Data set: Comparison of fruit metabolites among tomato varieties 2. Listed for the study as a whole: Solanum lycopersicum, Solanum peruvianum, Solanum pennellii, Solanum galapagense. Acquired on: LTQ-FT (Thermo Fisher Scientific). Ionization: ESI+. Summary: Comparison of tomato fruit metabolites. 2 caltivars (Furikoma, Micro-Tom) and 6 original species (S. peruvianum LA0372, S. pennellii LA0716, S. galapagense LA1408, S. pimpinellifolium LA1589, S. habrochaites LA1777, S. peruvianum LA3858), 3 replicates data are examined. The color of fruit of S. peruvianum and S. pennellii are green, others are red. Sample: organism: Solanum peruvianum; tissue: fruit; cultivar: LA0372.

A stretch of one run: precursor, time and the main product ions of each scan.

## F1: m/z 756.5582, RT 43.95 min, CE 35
{460.720, 6}
{470.569, 7}
{478.282, 11}
{496.571, 14}
{499.609, 8}
{500.400, 23}
{502.857, 5}
{600.143, 6}
{615.438, 100}
{658.638, 5}

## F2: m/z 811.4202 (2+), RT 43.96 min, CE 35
{666.199, 12}
{680.231, 50}
{681.009, 20}
{722.737, 15}
{736.444, 25}
{737.055, 100}
{788.309, 15}
{789.051, 8}
{793.668, 11}
{1165.506, 20}

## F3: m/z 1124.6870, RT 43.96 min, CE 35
{994.537, 3}
{995.582, 7}
{1038.679, 4}
{1065.626, 38}
{1066.635, 100}
{1067.568, 3}
{1096.529, 4}
{1105.724, 9}
{1106.643, 25}

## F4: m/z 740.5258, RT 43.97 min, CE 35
{599.392, 100}

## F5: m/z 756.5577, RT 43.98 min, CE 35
{288.068, 5}
{478.479, 5}
{496.479, 19}
{500.097, 14}
{500.727, 6}
{545.231, 7}
{615.451, 100}
{631.797, 9}
{641.999, 7}
{712.612, 6}

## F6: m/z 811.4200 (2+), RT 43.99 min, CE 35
{666.170, 13}
{679.841, 13}
{680.504, 57}
{722.930, 19}
{736.767, 100}
{737.486, 35}
{788.486, 25}
{793.649, 13}
{1066.491, 11}
{1165.491, 17}

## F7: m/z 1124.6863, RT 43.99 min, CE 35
{994.687, 4}
{995.633, 6}
{1038.617, 3}
{1065.647, 29}
{1066.637, 100}
{1067.605, 3}
{1096.634, 4}
{1105.800, 8}
{1106.644, 24}

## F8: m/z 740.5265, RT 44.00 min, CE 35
{599.377, 100}

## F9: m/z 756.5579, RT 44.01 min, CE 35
{478.350, 5}
{496.312, 7}
{499.233, 3}
{500.184, 11}
{502.305, 4}
{518.231, 3}
{571.451, 5}
{573.352, 4}
{576.228, 2}
{615.457, 100}

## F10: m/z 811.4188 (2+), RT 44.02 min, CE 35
{666.480, 11}
{680.362, 52}
{722.971, 14}
{728.112, 8}
{736.928, 100}
{788.532, 15}
{794.094, 8}
{1164.498, 6}
{1165.550, 15}
{1166.522, 6}

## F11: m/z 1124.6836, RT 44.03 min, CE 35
{994.602, 6}
{995.602, 7}
{1037.543, 3}
{1038.572, 4}
{1065.656, 69}
{1066.603, 100}
{1067.487, 2}
{1096.542, 4}
{1105.619, 15}
{1106.588, 25}

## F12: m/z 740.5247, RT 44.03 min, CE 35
{599.412, 100}

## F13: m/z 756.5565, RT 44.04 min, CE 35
{319.278, 3}
{478.432, 9}
{496.343, 6}
{500.608, 5}
{502.562, 6}
{573.299, 3}
{574.145, 3}
{615.471, 100}
{710.181, 3}
{735.420, 5}

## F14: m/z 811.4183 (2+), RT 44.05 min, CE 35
{666.235, 12}
{679.869, 19}
{680.523, 46}
{722.945, 14}
{736.772, 100}
{737.602, 38}
{788.282, 18}
{793.610, 11}
{1164.468, 10}
{1165.556, 21}

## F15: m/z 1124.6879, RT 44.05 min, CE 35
{864.593, 2}
{995.615, 6}
{1038.553, 4}
{1065.780, 14}
{1066.602, 100}
{1067.663, 3}
{1096.762, 3}
{1106.069, 3}
{1106.674, 24}

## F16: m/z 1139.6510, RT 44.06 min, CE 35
{1010.592, 4}
{1053.479, 3}
{1081.552, 100}
{1082.694, 3}
{1111.550, 4}
{1121.556, 37}

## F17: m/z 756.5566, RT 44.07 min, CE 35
{397.881, 3}
{478.391, 5}
{496.596, 4}
{500.415, 10}
{512.758, 4}
{520.551, 3}
{559.142, 9}
{615.387, 100}
{664.591, 7}
{739.363, 5}

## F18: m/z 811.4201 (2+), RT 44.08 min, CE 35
{666.295, 15}
{680.393, 60}
{723.072, 9}
{736.419, 13}
{737.040, 100}
{788.480, 24}
{793.661, 9}
{1066.480, 8}
{1165.505, 20}
{1222.437, 9}

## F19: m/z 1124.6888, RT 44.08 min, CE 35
{994.651, 3}
{995.619, 8}
{1038.615, 4}
{1065.752, 48}
{1066.640, 100}
{1067.669, 2}
{1096.626, 4}
{1105.647, 9}
{1106.653, 27}

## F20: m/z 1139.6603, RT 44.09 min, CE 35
{1010.444, 4}
{1053.601, 3}
{1081.549, 100}
{1082.555, 3}
{1111.644, 3}
{1121.557, 39}

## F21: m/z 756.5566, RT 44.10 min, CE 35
{319.391, 6}
{362.214, 6}
{425.236, 4}
{478.474, 8}
{496.344, 12}
{500.402, 19}
{503.494, 4}
{615.481, 100}
{628.165, 4}
{703.503, 4}

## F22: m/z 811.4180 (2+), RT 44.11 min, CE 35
{666.204, 9}
{680.253, 45}
{680.908, 11}
{723.016, 14}
{736.886, 100}
{788.261, 13}
{789.002, 8}
{793.683, 10}
{1165.524, 14}
{1222.578, 8}

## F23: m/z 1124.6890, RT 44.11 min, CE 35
{864.532, 2}
{995.703, 8}
{1038.696, 4}
{1065.808, 23}
{1066.638, 100}
{1067.529, 4}
{1096.478, 4}
{1105.674, 2}
{1106.610, 27}

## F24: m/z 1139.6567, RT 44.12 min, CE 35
{1010.572, 4}
{1053.546, 3}
{1081.576, 100}
{1082.576, 4}
{1111.483, 3}
{1121.576, 39}

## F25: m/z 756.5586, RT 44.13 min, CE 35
{423.253, 4}
{496.405, 7}
{499.315, 7}
{500.332, 8}
{538.572, 3}
{573.542, 6}
{603.532, 5}
{615.426, 100}
{721.870, 3}
{723.748, 8}

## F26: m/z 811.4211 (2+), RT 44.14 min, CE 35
{666.194, 11}
{680.211, 52}
{680.932, 18}
{722.771, 10}
{736.776, 100}
{737.469, 30}
{788.522, 22}
{793.565, 8}
{1165.504, 16}
{1222.494, 7}

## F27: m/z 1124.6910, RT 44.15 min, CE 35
{994.665, 2}
{995.589, 7}
{1038.642, 4}
{1065.787, 15}
{1066.605, 100}
{1067.686, 4}
{1096.634, 4}
{1106.055, 5}
{1106.689, 23}

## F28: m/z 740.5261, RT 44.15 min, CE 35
{599.376, 100}

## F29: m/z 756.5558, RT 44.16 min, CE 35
{317.340, 4}
{476.497, 5}
{478.210, 7}
{478.871, 5}
{499.258, 5}
{500.338, 24}
{543.531, 6}
{615.551, 100}
{628.525, 6}
{739.861, 9}

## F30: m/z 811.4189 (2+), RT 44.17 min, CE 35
{666.407, 18}
{680.241, 70}
{680.972, 14}
{722.986, 23}
{736.759, 100}
{737.489, 41}
{788.510, 31}
{1164.631, 11}
{1165.548, 24}
{1222.487, 11}

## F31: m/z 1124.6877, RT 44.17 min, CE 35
{995.584, 7}
{1038.494, 3}
{1066.542, 100}
{1067.621, 3}
{1096.594, 3}
{1106.600, 25}

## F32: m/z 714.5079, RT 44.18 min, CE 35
{573.446, 100}

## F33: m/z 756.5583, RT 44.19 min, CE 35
{450.706, 6}
{476.432, 4}
{478.418, 8}
{496.210, 10}
{500.259, 18}
{502.435, 4}
{538.039, 4}
{615.510, 100}
{619.850, 4}
{740.579, 3}

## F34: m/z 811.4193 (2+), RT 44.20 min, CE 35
{666.268, 14}
{680.233, 51}
{680.955, 16}
{722.961, 16}
{736.749, 100}
{737.490, 37}
{788.317, 16}
{789.055, 10}
{1164.490, 9}
{1165.549, 22}

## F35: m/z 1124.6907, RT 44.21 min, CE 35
{995.593, 7}
{1038.661, 3}
{1066.496, 100}
{1067.654, 4}
{1096.539, 4}
{1106.549, 24}

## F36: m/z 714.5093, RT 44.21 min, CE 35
{573.395, 100}

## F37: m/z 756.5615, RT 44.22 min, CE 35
{441.344, 3}
{496.139, 10}
{499.984, 7}
{529.412, 3}
{573.506, 5}
{615.356, 100}
{616.067, 6}
{659.346, 5}
{679.514, 5}
{739.120, 4}

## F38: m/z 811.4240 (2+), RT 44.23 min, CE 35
{666.309, 20}
{680.245, 62}
{680.947, 21}
{723.055, 17}
{736.801, 100}
{737.587, 47}
{788.552, 25}
{793.601, 15}
{1164.597, 10}
{1165.559, 19}

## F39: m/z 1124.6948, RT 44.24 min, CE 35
{994.514, 3}
{995.584, 8}
{1038.582, 4}
{1065.533, 26}
{1066.593, 100}
{1067.558, 4}
{1096.564, 4}
{1105.792, 8}
{1106.657, 23}

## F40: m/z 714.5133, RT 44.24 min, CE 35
{573.477, 100}

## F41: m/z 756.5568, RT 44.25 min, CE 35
{478.324, 7}
{495.342, 3}
{496.447, 5}
{500.349, 4}
{545.013, 6}
{591.434, 4}
{609.641, 5}
{615.508, 100}
{644.670, 3}
{681.484, 4}

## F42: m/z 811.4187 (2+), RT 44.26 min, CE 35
{666.223, 14}
{680.230, 46}
{681.007, 14}
{722.805, 11}
{736.787, 100}
{737.471, 32}
{788.789, 20}
{1066.510, 10}
{1165.573, 18}
{1222.522, 7}

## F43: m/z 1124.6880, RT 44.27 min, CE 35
{994.666, 3}
{995.596, 6}
{1038.665, 4}
{1065.649, 31}
{1066.607, 100}
{1067.679, 4}
{1096.603, 5}
{1105.803, 8}
{1106.665, 24}

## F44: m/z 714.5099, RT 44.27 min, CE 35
{573.429, 100}

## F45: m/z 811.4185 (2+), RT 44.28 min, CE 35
{666.204, 8}
{680.289, 38}
{681.054, 11}
{723.085, 14}
{736.919, 100}
{788.553, 19}
{1066.506, 7}
{1164.449, 7}
{1165.520, 16}
{1222.595, 6}

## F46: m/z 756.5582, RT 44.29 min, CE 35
{478.394, 6}
{494.445, 4}
{496.385, 17}
{499.742, 4}
{500.361, 12}
{502.498, 4}
{615.532, 100}
{642.855, 3}
{737.776, 5}
{739.464, 6}

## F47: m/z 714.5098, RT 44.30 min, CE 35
{573.386, 100}

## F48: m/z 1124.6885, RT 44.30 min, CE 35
{864.454, 2}
{994.615, 3}
{995.587, 7}
{1038.639, 4}
{1065.650, 43}
{1066.598, 100}
{1067.657, 2}
{1096.575, 3}
{1105.774, 11}
{1106.628, 23}

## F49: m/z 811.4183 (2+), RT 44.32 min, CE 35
{666.518, 16}
{680.235, 50}
{680.963, 12}
{722.819, 10}
{736.788, 100}
{737.445, 34}
{788.445, 25}
{793.679, 10}
{1165.533, 23}
{1166.550, 8}

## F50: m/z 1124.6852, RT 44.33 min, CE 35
{864.538, 2}
{994.837, 4}
{995.731, 6}
{1038.565, 4}
{1065.622, 47}
{1066.635, 100}
{1067.583, 2}
{1096.719, 4}
{1105.646, 10}
{1106.626, 27}

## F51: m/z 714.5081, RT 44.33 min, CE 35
{573.430, 100}

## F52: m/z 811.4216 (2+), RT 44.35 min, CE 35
{666.293, 12}
{680.334, 45}
{722.927, 11}
{736.969, 100}
{788.474, 17}
{793.591, 9}
{1066.533, 5}
{1164.573, 7}
{1165.499, 13}
{1222.563, 7}

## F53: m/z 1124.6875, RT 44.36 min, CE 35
{994.661, 3}
{995.602, 8}
{1038.631, 3}
{1065.817, 29}
{1066.646, 100}
{1067.582, 5}
{1096.641, 4}
{1105.734, 4}
{1106.608, 25}

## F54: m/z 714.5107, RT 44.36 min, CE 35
{573.414, 100}

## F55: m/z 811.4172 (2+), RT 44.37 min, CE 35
{666.249, 13}
{680.246, 51}
{680.933, 13}
{722.992, 17}
{736.419, 28}
{737.026, 100}
{788.303, 17}
{793.666, 9}
{1165.542, 18}
{1222.495, 8}

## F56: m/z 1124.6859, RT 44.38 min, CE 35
{995.598, 6}
{1038.635, 3}
{1062.641, 2}
{1066.498, 100}
{1067.593, 3}
{1096.613, 3}
{1105.943, 4}
{1106.628, 23}

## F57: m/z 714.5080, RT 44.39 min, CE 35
{573.378, 100}

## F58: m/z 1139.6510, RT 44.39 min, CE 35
{1010.529, 4}
{1053.589, 3}
{1081.538, 100}
{1111.605, 3}
{1121.546, 37}
{1122.412, 2}

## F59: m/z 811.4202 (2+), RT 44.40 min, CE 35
{666.584, 11}
{680.430, 61}
{723.053, 14}
{736.785, 100}
{737.585, 26}
{788.542, 18}
{793.707, 9}
{1066.511, 7}
{1164.547, 8}
{1165.500, 17}

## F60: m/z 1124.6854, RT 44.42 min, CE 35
{994.564, 3}
{995.685, 7}
{1038.576, 4}
{1062.603, 2}
{1065.792, 35}
{1066.644, 100}
{1067.591, 3}
{1096.551, 4}
{1105.792, 8}
{1106.645, 23}
